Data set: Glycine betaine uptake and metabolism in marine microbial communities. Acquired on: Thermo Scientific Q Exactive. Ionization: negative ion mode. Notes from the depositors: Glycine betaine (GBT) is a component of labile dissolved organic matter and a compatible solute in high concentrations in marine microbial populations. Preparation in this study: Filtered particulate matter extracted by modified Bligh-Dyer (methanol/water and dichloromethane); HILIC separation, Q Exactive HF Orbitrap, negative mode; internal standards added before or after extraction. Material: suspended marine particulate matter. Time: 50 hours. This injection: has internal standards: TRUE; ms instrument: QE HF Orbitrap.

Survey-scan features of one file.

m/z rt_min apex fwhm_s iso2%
118.0399 14.33 4.6e5 5 -
130.0399 14.33 4.4e5 16 -
90.0085 14.33 3.4e5 8 -
133.0508 14.33 3.1e5 13 -
147.0666 14.33 2.5e5 14 -
121.0396 14.33 1.4e5 12 -
141.0003 14.33 1.3e5 15 -
116.9333 14.33 1.0e5 5 -
189.0399 14.35 1.2e5 7 -
89.0232 14.35 1.2e5 13 -
61.0268 14.36 3.4e5 11 -
228.0698 14.36 1.3e5 15 -
61.0173 14.40 3.6e5 8 -
100.0391 14.40 1.2e5 7 -
199.1699 14.40 1.1e5 8 -
95.9788 14.43 1.0e5 8 -
61.0268 14.44 3.0e5 10 -
105.0445 14.47 3.1e5 8 -
157.0510 14.49 4.4e5 7 -
121.0508 14.49 4.4e5 8 -
171.0667 14.49 4.1e5 6 -
186.0777 14.49 3.3e5 15 -
159.0666 14.49 3.3e5 8 -
177.0774 14.49 2.0e5 5 -
147.0666 14.49 1.9e5 18 -
198.0779 14.49 1.8e5 6 -
173.0823 14.49 1.8e5 10 -
188.9538 14.49 1.3e5 11 -
101.0232 14.51 1.5e5 40 -
135.9440 14.51 1.4e5 96 -
222.9143 14.57 8.7e4 5 -
100.9844 14.58 3.3e5 144 -
61.0039 14.58 3.1e5 11 -
60.9738 14.58 1.9e5 7 -
166.0534 14.58 1.6e5 41 -
60.9570 14.60 2.5e5 9 -
98.9655 14.60 1.2e5 6 -
100.0391 14.60 1.1e5 8 -
117.0181 14.62 2.7e5 44 -
138.0661 14.62 1.5e5 6 -
96.0079 14.62 1.1e5 19 -
145.0509 14.63 8.9e5 5 -
136.0505 14.63 4.9e5 5 -
163.0615 14.63 4.7e5 8 -
130.0399 14.63 3.2e5 8 -
122.0347 14.63 3.2e5 6 -
175.0618 14.63 2.3e5 10 -
189.0774 14.63 2.3e5 13 -
114.9350 14.63 2.1e5 26 -
76.9687 14.63 1.4e5 18 -
96.0555 14.63 1.3e5 6 -
91.0289 14.65 7.9e5 5 -
65.0133 14.65 7.3e5 5 -
92.0241 14.65 5.8e5 5 -
68.0129 14.65 5.6e5 6 -
131.0352 14.65 5.1e5 7 -
148.0506 14.65 4.7e5 5 -
134.0349 14.65 3.9e5 9 -
61.0268 14.65 3.2e5 12 -
97.0395 14.65 3.1e5 9 -
107.0239 14.65 3.0e5 8 -
111.0552 14.65 2.9e5 7 -
124.0505 14.65 2.3e5 28 -
108.0191 14.65 2.3e5 8 -
141.0004 14.65 1.4e5 21 -
227.8964 14.66 2.0e5 17 -
240.8705 14.66 1.2e5 15 -
238.8698 14.66 1.1e5 11 -
198.0779 14.68 1.2e5 8 -
60.9565 14.69 3.2e5 38 -
60.9766 14.71 1.5e5 6 -
237.1243 14.71 7.6e4 8 -
60.9782 14.73 2.0e5 16 -
92.0493 14.74 1.5e5 24 -
61.0173 14.76 5.3e5 8 -
121.0283 14.77 2.8e5 54 -
213.0730 14.79 1.7e5 34 -
61.0270 14.82 3.2e5 14 -
61.0358 14.82 2.7e5 51 -
114.9350 14.82 1.8e5 14 -
215.0737 14.82 1.8e5 77 -
138.0662 14.82 1.7e5 11 -
89.0231 14.82 1.5e5 23 -
60.8696 14.83 7.9e5 16 -
136.9389 14.83 1.1e5 6 -
111.0552 14.85 1.5e5 14 -
129.0546 14.85 9.8e4 15 -
110.0347 14.85 9.6e4 6 -
63.9994 14.87 1.5e5 8 -
123.9009 14.87 1.5e5 24 -
304.9206 14.90 1.4e5 6 -
97.0395 14.90 1.2e5 6 -
76.9687 14.96 1.5e5 15 -
265.9103 14.96 1.3e5 7 -
61.0022 14.98 7.2e5 6 -
227.8947 14.98 2.4e5 32 -
100.0392 14.99 1.2e5 11 -
61.0359 15.02 2.5e5 22 -
80.0105 15.02 2.0e5 36 -
246.9297 15.04 1.9e5 20 -
129.0910 15.04 1.6e5 85 -
60.9736 15.05 2.1e5 15 -
162.9592 15.07 1.1e5 7 -
140.9645 15.09 3.3e5 55 -
222.9145 15.09 1.7e5 27 -
114.9345 15.09 1.4e5 10 -
60.8696 15.10 8.5e5 6 -
116.9273 15.10 6.2e5 61 -
213.0728 15.10 1.7e5 17 -
61.0268 15.12 2.6e5 15 -
92.0493 15.12 1.6e5 26 -
85.0283 15.12 1.3e5 7 -
60.9567 15.14 4.3e5 24 -
256.9110 15.14 1.6e5 9 -
123.9009 15.14 1.5e5 14 -
272.9242 15.14 1.4e5 10 -
97.0394 15.14 1.2e5 10 -
166.0534 15.15 2.0e5 21 -
186.0778 15.15 1.7e5 21 -
72.0078 15.15 1.4e5 4 -
118.9408 15.15 9.3e4 6 -
60.8696 15.17 9.2e5 7 -
130.0399 15.17 2.2e5 6 -
133.0508 15.17 1.8e5 8 -
146.0714 15.17 1.0e5 7 -
110.0348 15.18 1.5e5 5 -
61.0035 15.20 4.2e5 10 -
114.9349 15.20 1.3e5 10 -
214.9332 15.23 1.6e5 21 -
76.9687 15.23 1.2e5 7 -
125.0344 15.23 9.6e4 10 -
60.9823 15.25 8.4e5 6 -
98.9656 15.25 1.2e5 14 -
61.0037 15.28 2.6e5 7 -
117.9275 15.33 2.0e5 10 -
112.9980 15.33 1.7e5 105 -
100.0028 15.34 1.4e5 31 -
162.0663 15.36 2.4e5 12 -
61.0088 15.36 1.6e5 25 -
338.8954 15.36 9.3e4 10 -
60.9667 15.37 9.5e5 6 -
194.9051 15.37 1.3e5 12 -
134.9809 15.37 9.5e4 8 -
158.9925 15.39 1.5e5 10 -
61.0166 15.41 8.6e5 9 -
114.9348 15.42 1.4e5 9 -
256.9108 15.42 1.4e5 7 -
293.1760 15.42 9.7e4 8 -
60.8696 15.44 7.3e5 13 -
101.0232 15.44 1.5e5 30 -
76.9687 15.44 1.3e5 27 -
144.0557 15.45 1.7e5 11 -
119.0239 15.45 1.1e5 8 -
61.0357 15.47 3.2e5 10 -
214.0803 15.47 1.6e5 88 -
123.9010 15.48 1.0e5 7 -
101.0344 15.50 1.3e5 10 -
128.0341 15.52 9.4e4 10 -
134.9809 15.52 9.1e4 6 -
61.0044 15.53 3.9e5 16 -
117.0183 15.53 2.2e5 39 -
166.0535 15.53 1.6e5 22 -
162.9592 15.53 1.1e5 20 -
110.0347 15.55 3.1e5 12 -
82.0286 15.56 6.1e5 12 -
120.0555 15.56 5.0e5 7 -
119.0239 15.56 1.8e5 21 -
96.0555 15.56 1.4e5 11 -
265.9100 15.56 1.0e5 7 -
61.0268 15.58 3.3e5 33 -
61.0357 15.58 3.1e5 37 -
227.8917 15.58 2.4e5 69 -
61.0367 15.58 1.6e5 7 -
214.9332 15.58 1.0e5 5 -
113.0344 15.59 1.6e5 12 -
272.9243 15.59 1.1e5 30 -
339.9042 15.63 2.1e5 40 -
210.0590 15.63 1.9e5 21 -
89.0231 15.63 1.2e5 8 -
165.0774 15.63 1.0e5 12 -
60.9666 15.64 8.5e5 7 -
93.0333 15.64 5.1e5 155 -
91.0208 15.64 3.2e5 12 -
92.0493 15.64 1.7e5 48 -
111.0552 15.66 3.2e5 23 -
72.0078 15.66 2.0e5 40 -
114.9349 15.66 1.1e5 16 -
136.0505 15.67 7.8e5 8 -
65.9971 15.67 4.0e5 14 -
172.0621 15.67 2.2e5 20 -
137.0346 15.67 2.1e5 31 -
125.0345 15.67 2.0e5 15 -
173.0460 15.67 1.9e5 16 -
152.0456 15.67 1.9e5 10 -
164.0457 15.67 1.5e5 8 -
100.0392 15.67 1.2e5 18 -
123.0188 15.67 1.1e5 7 -
213.0887 15.67 1.1e5 8 -
135.0665 15.67 8.5e4 8 -
60.9741 15.69 1.7e5 24 -
115.0024 15.69 1.0e5 8 -
209.0087 15.70 9.3e5 11 -
183.0669 15.70 8.5e4 8 -
165.0185 15.72 4.7e5 12 -
108.0191 15.72 4.3e5 8 -
93.0082 15.72 2.9e5 17 -
121.0396 15.72 2.4e5 18 -
201.0776 15.72 1.9e5 8 -
184.0620 15.72 1.8e5 12 -
161.0824 15.72 1.1e5 8 -
256.9108 15.74 1.7e5 8 -
60.8696 15.75 7.8e5 9 -
222.9146 15.77 1.5e5 30 -
100.0392 15.83 1.4e5 13 -
105.9347 15.84 1.2e5 24 -
107.0371 15.84 1.2e5 12 -
304.9203 15.84 1.1e5 7 -
114.9350 15.86 1.9e5 33 -
171.0667 15.88 5.8e5 5 -
157.0511 15.88 5.0e5 5 -
187.0618 15.88 2.3e5 23 -
131.0352 15.89 8.1e5 5 -
122.0348 15.89 6.8e5 7 -
150.0663 15.89 6.4e5 4 -
124.0505 15.89 4.0e5 20 -
144.0557 15.89 3.9e5 5 -
202.0729 15.89 2.3e5 18 -
198.0779 15.89 2.2e5 18 -
133.0396 15.89 2.1e5 6 -
146.0350 15.89 1.9e5 6 -
166.0613 15.89 1.8e5 23 -
140.0455 15.89 1.7e5 6 -
96.0556 15.89 1.6e5 9 -
60.8696 15.91 8.0e5 9 -
61.0174 15.91 5.8e5 24 -
61.0270 15.91 3.4e5 47 -
123.9009 15.91 1.3e5 23 -
89.0232 15.92 1.0e5 7 -
101.0344 15.97 1.2e5 12 -
225.0893 15.99 9.4e4 10 -
61.0099 16.00 1.6e5 14 -
134.9808 16.00 1.0e5 11 -
174.0666 16.02 1.2e5 7 -
61.0259 16.05 2.5e5 8 -
244.9033 16.05 9.5e4 10 -
110.0348 16.10 3.2e5 9 -
214.9332 16.10 1.4e5 43 -
272.9242 16.10 1.3e5 8 -
185.0825 16.10 1.1e5 11 -
94.0035 16.10 9.7e4 7 -
114.0184 16.11 2.3e5 23 -
60.9777 16.11 1.4e5 7 -
183.0668 16.13 1.5e5 12 -
210.0780 16.16 1.9e5 10 -
133.0590 16.16 1.8e5 11 -
201.0776 16.16 1.7e5 13 -
206.9519 16.16 1.6e5 24 -
225.0891 16.16 1.5e5 17 -
158.0464 16.16 1.3e5 11 -
230.1044 16.16 1.3e5 14 -
162.9590 16.16 6.9e4 8 -
96.0555 16.19 2.0e5 28 -
222.9145 16.19 1.8e5 19 -
134.9808 16.19 1.2e5 8 -
256.9110 16.21 1.5e5 13 -
61.0367 16.22 1.4e5 8 -
100.0392 16.24 1.8e5 18 -
101.0344 16.24 1.7e5 14 -
164.0821 16.24 1.6e5 12 -
138.0298 16.24 1.5e5 8 -
200.0572 16.24 1.5e5 8 -
61.1144 16.27 8.2e5 15 -
60.8696 16.27 7.7e5 10 -
86.0235 16.27 6.6e5 21 -
99.0188 16.27 4.3e5 17 -
125.0345 16.27 4.0e5 8 -
76.9867 16.27 3.6e5 7 -
177.0773 16.27 3.5e5 12 -
76.0027 16.27 3.4e5 9 -
152.0456 16.27 2.9e5 7 -
69.0081 16.27 2.2e5 7 -
166.0613 16.27 1.9e5 8 -
94.0286 16.27 1.9e5 7 -
101.0232 16.27 1.6e5 37 -
157.0113 16.27 1.3e5 5 -
162.0776 16.27 1.2e5 7 -
129.0295 16.27 1.2e5 26 -
118.0399 16.28 7.3e5 6 -
123.0552 16.28 5.4e5 12 -
149.0459 16.28 3.5e5 11 -
216.0887 16.28 2.6e5 8 -
116.0243 16.28 2.5e5 6 -
146.0349 16.28 2.0e5 34 -
228.0887 16.28 2.0e5 17 -
188.0571 16.28 1.6e5 8 -
72.9918 16.28 1.5e5 12 -
142.0401 16.28 1.3e5 8 -
165.0773 16.28 1.3e5 12 -
111.0552 16.30 4.3e5 17 -
60.9787 16.30 2.7e5 19 -
123.0188 16.30 1.1e5 11 -
179.0565 16.30 9.3e4 5 -
61.0020 16.31 5.9e5 10 -
80.0105 16.36 1.8e5 22 -
205.0725 16.36 1.5e5 18 -
128.0342 16.36 1.5e5 8 -
108.0384 16.36 1.3e5 22 -
60.9737 16.38 1.7e5 8 -
206.9519 16.38 1.3e5 11 -
173.0460 16.39 2.9e5 17 -
60.9819 16.41 8.9e5 7 -
272.9240 16.41 1.4e5 13 -
60.9787 16.42 2.2e5 12 -
135.9440 16.42 1.7e5 13 -
114.9350 16.42 1.4e5 27 -
121.0508 16.46 7.9e5 8 -
159.0667 16.46 7.3e5 8 -
105.0446 16.46 7.0e5 8 -
171.0668 16.46 6.8e5 7 -
186.0778 16.46 6.2e5 7 -
133.0509 16.46 5.7e5 8 -
189.0774 16.46 5.1e5 8 -
198.0779 16.46 4.3e5 8 -
147.0666 16.46 4.2e5 8 -
160.0507 16.46 3.8e5 30 -
156.0558 16.46 2.0e5 10 -
165.0185 16.46 1.4e5 40 -
191.0568 16.46 1.2e5 10 -
134.0349 16.47 9.5e5 8 -
120.0555 16.47 9.3e5 7 -
130.0399 16.47 7.4e5 8 -
150.0663 16.47 7.3e5 9 -
118.0399 16.47 6.5e5 8 -
90.0085 16.47 5.5e5 8 -
119.0239 16.47 3.1e5 9 -
133.0396 16.47 2.7e5 18 -
89.0132 16.47 2.3e5 21 -
134.0713 16.47 2.2e5 24 -
146.0713 16.47 2.2e5 13 -
190.0728 16.47 2.2e5 30 -
115.0389 16.47 2.1e5 11 -
72.0078 16.50 1.8e5 11 -
108.0191 16.52 9.1e5 4 -
82.0398 16.52 9.0e5 9 -
107.0239 16.52 8.6e5 4 -
95.0238 16.52 8.0e5 8 -
81.0445 16.52 7.9e5 9 -
157.0510 16.52 7.8e5 8 -
175.0617 16.52 6.8e5 22 -
110.0347 16.52 6.3e5 7 -
65.9972 16.52 6.3e5 9 -
124.0504 16.52 6.0e5 8 -
76.0027 16.52 5.1e5 5 -
121.0396 16.52 4.8e5 8 -
138.0661 16.52 4.8e5 4 -
116.0242 16.52 4.6e5 7 -
93.0081 16.52 4.6e5 9 -
69.0081 16.52 4.4e5 6 -
172.0620 16.52 4.2e5 33 -
202.0729 16.52 4.2e5 18 -
161.0459 16.52 4.1e5 11 -
76.9867 16.52 3.8e5 6 -
97.0395 16.52 3.8e5 13 -
111.0188 16.52 3.3e5 8 -
166.0614 16.52 2.9e5 12 -
114.0184 16.52 2.8e5 7 -
184.0620 16.52 2.6e5 14 -
139.0502 16.52 2.5e5 7 -
96.0078 16.52 2.5e5 23 -
120.0191 16.52 2.4e5 7 -
135.0553 16.52 2.4e5 14 -
84.0190 16.52 2.3e5 20 -
158.0462 16.52 2.3e5 5 -
140.0454 16.52 1.9e5 7 -
108.0555 16.52 1.9e5 11 -
133.0590 16.52 1.9e5 13 -
135.0665 16.52 1.7e5 9 -
191.0932 16.52 1.7e5 6 -
137.0458 16.52 1.6e5 8 -
174.0776 16.52 1.2e5 5 -
253.9028 16.52 1.1e5 7 -
60.8695 16.55 6.3e5 4 -
166.0535 16.55 1.2e5 59 -
238.9483 16.58 2.1e5 45 -
256.9108 16.58 1.6e5 15 -
132.9832 16.60 4.8e5 72 -
61.0358 16.60 3.1e5 52 -
92.0493 16.60 1.4e5 5 -
272.9242 16.60 1.2e5 7 -
172.9760 16.61 2.7e5 30 -
227.8932 16.61 2.0e5 23 -
60.8695 16.63 7.6e5 4 -
61.0268 16.66 3.1e5 22 -
89.0231 16.66 1.2e5 11 -
339.9041 16.68 1.5e5 5 -
148.0506 16.69 8.8e5 12 -
121.0508 16.69 8.3e5 11 -
122.0347 16.69 6.5e5 4 -
171.0667 16.69 6.3e5 11 -
133.0508 16.69 5.9e5 10 -
